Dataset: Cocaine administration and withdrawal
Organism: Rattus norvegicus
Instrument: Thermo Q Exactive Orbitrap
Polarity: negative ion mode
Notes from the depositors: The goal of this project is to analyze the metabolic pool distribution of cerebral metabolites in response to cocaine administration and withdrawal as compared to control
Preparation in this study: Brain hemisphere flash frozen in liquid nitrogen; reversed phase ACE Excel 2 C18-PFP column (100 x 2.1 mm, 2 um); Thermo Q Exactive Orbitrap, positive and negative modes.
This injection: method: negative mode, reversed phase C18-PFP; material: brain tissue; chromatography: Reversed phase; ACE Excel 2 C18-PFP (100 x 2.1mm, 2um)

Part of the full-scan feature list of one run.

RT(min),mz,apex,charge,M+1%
3.12,226.1,1.2e5,1,17
3.12,511.0,4.2e4,1,26
3.12,486.7,3.4e5,1,25
3.12,488.7,1.6e5,1,14
3.12,509.0,8.0e4,1,30
3.12,627.8,5.0e4,1,45
3.12,629.8,4.0e4,1,37
3.14,528.3,2.2e5,1,28
3.27,337.1,1.0e5,1,23
3.45,952.2,4.0e4,1,27
3.46,895.1,3.5e5,1,26
3.46,596.6,4.6e4,-,-
3.47,850.7,3.9e4,1,33
3.48,894.2,4.2e4,-,-
3.48,329.2,5.5e4,1,18
3.53,723.2,1.4e5,-,-
3.53,964.6,6.5e4,1,35
3.53,578.5,4.7e4,-,-
3.53,723.8,6.6e4,-,-
3.54,774.1,8.1e4,-,-
3.58,748.1,6.3e4,1,15
3.58,997.6,3.8e4,1,23
3.60,451.4,1.2e5,1,30
3.60,513.1,8.9e4,1,40
3.60,798.8,4.4e4,-,-
3.64,794.7,4.5e4,1,32
3.68,915.7,4.0e4,1,31
3.76,997.7,4.7e4,1,34
3.81,869.5,9.5e4,1,45
3.81,969.3,4.0e4,1,59
3.81,615.0,8.2e4,1,10
3.82,457.2,1.2e5,1,26
3.84,665.7,3.9e4,-,-
3.86,987.9,6.2e4,1,47
3.91,596.9,1.6e5,1,10
3.91,796.2,8.7e4,-,-
3.92,269.1,5.0e4,1,11
3.96,680.2,4.1e4,-,-
3.96,980.8,8.4e4,1,38
4.07,158.2,2.3e6,1,9
